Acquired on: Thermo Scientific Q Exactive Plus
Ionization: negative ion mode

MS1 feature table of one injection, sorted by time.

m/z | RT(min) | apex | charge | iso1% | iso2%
660.418 | 12.72 | 1.8e5 | 1 | 34 | -
271.192 | 12.72 | 1.7e5 | - | - | -
283.192 | 12.72 | 1.5e5 | - | - | -
524.114 | 12.72 | 1.3e5 | - | - | -
102.949 | 12.72 | 1.3e5 | - | - | -
398.255 | 12.74 | 6.1e5 | 1 | 24 | -
271.061 | 12.74 | 4.0e5 | - | - | -
363.218 | 12.74 | 3.8e5 | - | - | -
511.096 | 12.74 | 2.6e5 | - | - | -
376.234 | 12.74 | 2.5e5 | - | - | -
501.322 | 12.74 | 2.0e5 | 1 | 28 | -
550.107 | 12.74 | 1.4e5 | - | - | -
517.295 | 12.74 | 1.4e5 | - | - | -
129.976 | 12.74 | 1.3e5 | - | - | -
537.343 | 12.74 | 1.3e5 | 1 | 37 | -
474.263 | 12.74 | 1.2e5 | - | - | -
497.103 | 12.74 | 1.2e5 | - | - | -
473.327 | 12.74 | 1.2e5 | - | - | -
420.237 | 12.74 | 9.5e4 | - | - | -
349.215 | 12.74 | 9.5e4 | - | - | -
124.002 | 12.75 | 5.0e5 | - | - | -
481.354 | 12.75 | 4.0e5 | 1 | 27 | -
528.141 | 12.75 | 2.3e5 | - | - | -
168.987 | 12.75 | 2.2e5 | - | - | -
495.279 | 12.75 | 2.1e5 | 1 | 33 | -
293.176 | 12.75 | 2.1e5 | - | - | -
506.120 | 12.75 | 1.6e5 | - | - | -
499.309 | 12.75 | 1.4e5 | - | - | -
285.207 | 12.75 | 1.1e5 | - | - | -
345.032 | 12.75 | 1.0e5 | - | - | -
339.254 | 12.75 | 8.9e4 | - | - | -
545.120 | 12.77 | 5.6e5 | - | - | -
387.254 | 12.77 | 3.8e5 | 1 | 26 | -
438.262 | 12.77 | 3.1e5 | - | - | -
522.326 | 12.77 | 2.7e5 | 1 | 37 | -
562.315 | 12.77 | 2.1e5 | - | - | -
360.258 | 12.77 | 1.2e5 | - | - | -
535.274 | 12.77 | 1.1e5 | 1 | 31 | -
331.192 | 12.78 | 3.1e5 | - | - | -
829.222 | 12.78 | 1.6e5 | 1 | 45 | -
393.250 | 12.78 | 1.4e5 | - | - | -
445.296 | 12.78 | 1.0e5 | 1 | 34 | -
407.328 | 12.79 | 9.3e5 | 1 | 26 | -
341.103 | 12.79 | 3.3e5 | - | - | -
417.265 | 12.79 | 3.3e5 | - | - | -
408.252 | 12.79 | 3.2e5 | 1 | 25 | -
635.126 | 12.79 | 2.1e5 | - | - | -
215.165 | 12.79 | 2.0e5 | - | - | -
532.328 | 12.79 | 1.9e5 | - | - | -
381.226 | 12.79 | 1.8e5 | 1 | 27 | -
727.370 | 12.79 | 1.4e5 | - | - | -
763.150 | 12.79 | 1.2e5 | - | - | -
467.337 | 12.82 | 1.0e5 | - | - | -
528.142 | 12.83 | 6.0e5 | 1 | 19 | -
540.264 | 12.83 | 5.7e5 | 1 | 30 | -
409.344 | 12.83 | 3.5e5 | 1 | 26 | -
506.121 | 12.83 | 3.2e5 | - | - | -
266.104 | 12.83 | 2.0e5 | - | - | -
525.326 | 12.83 | 1.5e5 | 1 | 38 | -
557.118 | 12.83 | 1.2e5 | - | - | -
525.114 | 12.83 | 1.1e5 | - | - | -
649.375 | 12.83 | 1.1e5 | - | - | -
634.109 | 12.83 | 1.0e5 | - | - | -
345.211 | 12.85 | 6.0e5 | 1 | 18 | -
575.108 | 12.85 | 2.6e5 | 1 | 17 | -
401.266 | 12.85 | 2.5e5 | - | - | -
639.411 | 12.85 | 1.9e5 | 1 | 41 | -
155.874 | 12.85 | 1.3e5 | - | - | -
614.119 | 12.85 | 1.1e5 | - | - | -
561.115 | 12.85 | 1.0e5 | - | - | -
496.376 | 12.85 | 9.9e4 | - | - | -
457.258 | 12.85 | 9.1e4 | - | - | -
571.114 | 12.86 | 5.5e5 | 1 | 18 | -
463.306 | 12.86 | 3.2e5 | 1 | 27 | -
609.133 | 12.86 | 2.9e5 | 1 | 21 | -
482.252 | 12.86 | 2.5e5 | 1 | 21 | -
335.093 | 12.86 | 2.0e5 | - | - | -
389.270 | 12.86 | 1.9e5 | 1 | 29 | -
389.197 | 12.86 | 1.8e5 | - | - | -
549.116 | 12.86 | 1.7e5 | - | - | -
258.916 | 12.86 | 1.6e5 | - | - | -
419.280 | 12.86 | 1.2e5 | - | - | -
361.202 | 12.86 | 8.9e4 | - | - | -
553.317 | 12.86 | 1.4e5 | 1 | 28 | -
300.124 | 12.86 | 1.3e5 | - | - | -
485.327 | 12.87 | 9.6e5 | 1 | 31 | -
311.223 | 12.87 | 6.4e5 | 1 | 20 | -
531.333 | 12.87 | 5.7e5 | 1 | 34 | -
437.350 | 12.87 | 2.3e5 | 1 | 21 | -
494.252 | 12.87 | 1.5e5 | 1 | 23 | -
361.238 | 12.87 | 1.4e5 | - | - | -
577.364 | 12.87 | 1.4e5 | 1 | 49 | -
483.311 | 12.87 | 1.2e5 | - | - | -
442.317 | 12.87 | 1.1e5 | - | - | -
506.250 | 12.87 | 9.4e4 | - | - | -
679.385 | 12.89 | 2.2e5 | 1 | 42 | -
343.155 | 12.89 | 2.2e5 | - | - | -
697.177 | 12.89 | 2.0e5 | 1 | 40 | -
875.254 | 12.89 | 1.3e5 | 1 | 54 | -
449.327 | 12.89 | 6.4e5 | 1 | 30 | -
505.354 | 12.89 | 4.5e5 | 1 | 31 | -
463.112 | 12.89 | 3.8e5 | 1 | 22 | -
496.336 | 12.89 | 2.6e5 | - | - | -
533.349 | 12.89 | 1.7e5 | - | - | -
487.344 | 12.89 | 1.2e5 | 1 | 30 | -
326.903 | 12.89 | 1.2e5 | - | - | -
151.996 | 12.89 | 9.1e4 | - | - | -
507.101 | 12.91 | 1.2e5 | - | - | -
467.337 | 12.91 | 9.7e4 | - | - | -
248.961 | 12.91 | 9.3e4 | - | - | -
375.218 | 12.91 | 5.3e5 | 1 | 24 | -
539.341 | 12.91 | 3.3e5 | 1 | 35 | -
263.165 | 12.91 | 2.0e5 | - | - | -
243.197 | 12.91 | 9.6e4 | - | - | -
505.114 | 12.93 | 2.8e5 | - | - | -
398.266 | 12.93 | 1.9e5 | - | - | -
342.229 | 12.93 | 1.4e5 | 1 | 20 | -
401.182 | 12.93 | 1.2e5 | - | - | -
639.411 | 12.93 | 1.2e5 | - | - | -
635.126 | 12.93 | 3.4e5 | 1 | 20 | -
495.296 | 12.93 | 1.4e5 | - | - | -
592.154 | 12.94 | 6.2e5 | 1 | 25 | -
570.133 | 12.94 | 3.9e5 | 1 | 20 | -
185.950 | 12.94 | 2.1e5 | - | - | -
621.130 | 12.94 | 1.0e5 | - | - | -
333.207 | 12.96 | 5.6e5 | - | - | -
345.211 | 12.96 | 1.7e5 | 1 | 20 | -
613.128 | 12.96 | 1.0e5 | - | - | -
555.300 | 12.96 | 1.0e5 | - | - | -
506.250 | 12.96 | 1.6e5 | - | - | -
479.302 | 12.96 | 1.2e5 | - | - | -
351.087 | 12.98 | 9.6e5 | - | - | -
309.207 | 12.98 | 6.5e5 | 1 | 16 | -
670.141 | 12.98 | 5.1e5 | 1 | 28 | -
578.326 | 12.98 | 3.8e5 | 1 | 31 | -
564.330 | 12.98 | 2.7e5 | - | - | -
643.122 | 12.98 | 2.5e5 | - | - | -
385.307 | 12.98 | 1.6e5 | - | - | -
285.207 | 12.99 | 9.1e5 | 1 | 15 | -
87.176 | 12.99 | 5.6e5 | - | - | -
830.579 | 12.99 | 5.5e5 | - | - | -
699.137 | 12.99 | 3.5e5 | 1 | 36 | -
673.145 | 12.99 | 3.1e5 | 1 | 23 | -
477.322 | 12.99 | 2.9e5 | 1 | 35 | -
97.440 | 12.99 | 2.7e5 | - | - | -
455.242 | 12.99 | 2.6e5 | 1 | 24 | -
528.142 | 12.99 | 2.5e5 | - | - | -
571.114 | 12.99 | 2.5e5 | - | - | -
109.324 | 12.99 | 2.5e5 | - | - | -
453.322 | 12.99 | 2.2e5 | 1 | 30 | -
551.395 | 12.99 | 1.5e5 | - | - | -
506.120 | 12.99 | 1.1e5 | - | - | -
565.375 | 12.99 | 1.1e5 | - | - | -
540.324 | 12.99 | 1.0e5 | - | - | -
473.290 | 12.99 | 8.9e4 | - | - | -
454.281 | 13.00 | 9.5e5 | 1 | 24 | -
84.009 | 13.00 | 8.8e5 | - | - | -
427.262 | 13.00 | 8.5e5 | 1 | 36 | 29
491.211 | 13.00 | 3.4e5 | 1 | 22 | -
883.554 | 13.00 | 3.2e5 | 1 | 53 | 32
523.364 | 13.00 | 3.2e5 | 1 | 41 | -
578.218 | 13.00 | 2.7e5 | - | - | -
187.942 | 13.00 | 2.7e5 | - | - | -
451.306 | 13.00 | 2.4e5 | - | - | -
89.509 | 13.00 | 2.2e5 | - | - | -
714.508 | 13.00 | 2.1e5 | 1 | 35 | -
409.296 | 13.00 | 2.0e5 | - | - | -
511.306 | 13.00 | 1.9e5 | - | - | -
447.312 | 13.00 | 1.7e5 | - | - | -
483.273 | 13.00 | 1.5e5 | - | - | -
567.391 | 13.00 | 1.4e5 | - | - | -
232.932 | 13.00 | 1.3e5 | - | - | -
810.574 | 13.00 | 1.3e5 | 1 | 40 | -
89.621 | 13.00 | 1.3e5 | - | - | -
437.590 | 13.00 | 1.3e5 | - | - | -
513.343 | 13.00 | 1.2e5 | - | - | -
525.380 | 13.00 | 1.1e5 | - | - | -
588.466 | 13.00 | 1.1e5 | - | - | -
522.352 | 13.00 | 1.0e5 | - | - | -
215.994 | 13.00 | 9.7e4 | - | - | -
799.595 | 13.00 | 9.2e4 | - | - | -
537.216 | 13.02 | 5.9e5 | 1 | 29 | 29
313.238 | 13.02 | 3.0e5 | - | - | -
87.065 | 13.02 | 2.4e5 | - | - | -
554.146 | 13.02 | 2.3e5 | - | - | -
609.133 | 13.02 | 2.1e5 | - | - | -
723.381 | 13.02 | 1.5e5 | - | - | -
555.335 | 13.02 | 1.3e5 | - | - | -
449.244 | 13.02 | 1.2e5 | - | - | -
549.380 | 13.02 | 1.1e5 | - | - | -
718.459 | 13.02 | 1.0e5 | - | - | -
405.265 | 13.02 | 9.5e4 | - | - | -
656.166 | 13.03 | 6.2e5 | 1 | 25 | -
469.108 | 13.03 | 4.2e5 | - | - | -
520.364 | 13.03 | 3.7e5 | - | - | -
634.146 | 13.03 | 3.3e5 | - | - | -
877.671 | 13.03 | 2.8e5 | 1 | 42 | -
498.283 | 13.03 | 2.5e5 | 1 | 46 | -
531.333 | 13.03 | 2.4e5 | - | - | -
428.301 | 13.03 | 1.5e5 | - | - | -
